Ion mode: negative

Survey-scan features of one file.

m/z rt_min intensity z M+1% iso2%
366.775 12.36 5.5e0 - - -
270.861 12.38 1.1e1 - - -
105.919 12.38 3.0e0 - - -
174.862 12.40 1.4e1 - - -
256.824 12.40 4.1e0 - - -
161.898 12.41 1.7e1 - - -
113.928 12.41 4.1e0 - - -
168.985 12.43 5.1e0 - - -
169.885 12.48 7.7e0 - - -
175.879 12.48 4.1e0 - - -
144.889 12.50 1.9e1 - - -
159.891 12.52 2.2e1 - - -
176.855 12.53 1.4e1 - - -
145.900 12.53 6.8e0 - - -
198.900 12.58 5.2e0 - - -
137.012 12.60 1.2e1 - - -
265.153 12.60 1.1e1 - - -
529.715 12.60 7.1e0 - - -
298.797 12.60 4.1e0 - - -
134.894 12.62 8.1e0 - - -
180.853 12.62 8.1e0 - - -
297.244 12.62 6.1e0 - - -
118.926 12.65 1.4e1 - - -
169.879 12.65 1.0e1 - - -
222.826 12.65 5.1e0 - - -
159.895 12.67 2.1e1 - - -
156.894 12.67 1.9e1 - - -
238.865 12.67 6.1e0 - - -
146.935 12.69 8.1e0 - - -
167.884 12.69 5.8e0 - - -
140.901 12.70 1.2e1 - - -
114.935 12.70 7.1e0 - - -
160.894 12.72 2.3e1 - - -
161.893 12.72 2.2e1 - - -
309.175 12.74 8.1e0 - - -
102.935 12.74 7.1e0 - - -
112.985 12.75 1.4e1 - - -
270.866 12.79 9.1e0 - - -
146.898 12.80 1.6e1 - - -
169.875 12.80 8.1e0 - - -
104.930 12.80 7.1e0 - - -
184.895 12.80 5.1e0 - - -
457.788 12.80 4.1e0 - - -
164.894 12.82 1.9e1 - - -
134.897 12.82 1.6e1 - - -
136.892 12.86 8.1e0 - - -
164.889 12.87 1.9e1 - - -
118.929 12.87 1.0e1 - - -
114.931 12.87 6.1e0 - - -
102.935 12.89 1.0e1 - - -
102.965 12.91 5.1e0 - - -
188.892 12.92 5.0e0 - - -
202.892 12.98 8.7e0 - - -
311.173 12.99 2.0e1 - - -
486.279 12.99 1.8e1 - - -
143.898 12.99 1.4e1 - - -
118.926 12.99 1.0e1 - - -
368.981 12.99 4.1e0 - - -
965.431 12.99 3.0e0 - - -
160.893 13.01 2.5e1 - - -
311.167 13.01 1.7e1 - - -
159.895 13.03 2.3e1 - - -
134.894 13.03 1.0e1 - - -
184.885 13.03 4.1e0 - - -
146.896 13.04 1.7e1 - - -
142.886 13.04 1.1e1 - - -
637.153 13.06 7.1e0 - - -
309.178 13.09 1.8e1 - - -
102.937 13.09 1.3e1 - - -
299.270 13.09 9.1e0 - - -
270.865 13.09 8.1e0 - - -
134.897 13.13 1.1e1 - - -
317.761 13.13 5.1e0 - - -
138.893 13.14 6.4e0 - - -
169.877 13.16 1.0e1 - - -
297.248 13.16 5.1e0 - - -
158.894 13.18 1.8e1 - - -
144.890 13.18 1.7e1 - - -
164.894 13.18 1.4e1 - - -
136.890 13.18 8.1e0 - - -
118.901 13.18 5.1e0 - - -
148.899 13.18 5.1e0 - - -
342.856 13.21 7.0e0 - - -
161.892 13.25 1.6e1 - - -
102.932 13.25 7.3e0 - - -
381.227 13.25 6.1e0 - - -
140.896 13.25 6.1e0 - - -
158.898 13.26 1.3e1 - - -
146.937 13.26 8.1e0 - - -
342.846 13.28 4.1e0 - - -
311.168 13.30 1.6e1 - - -
322.732 13.30 5.1e0 - - -
199.847 13.32 7.7e0 - - -
102.963 13.32 6.3e0 - - -
175.865 13.32 3.0e0 - - -
101.967 13.33 7.1e0 - - -
136.895 13.33 7.1e0 - - -
129.936 13.33 4.1e0 - - -
178.847 13.35 1.1e1 - - -
134.893 13.38 1.2e1 - - -
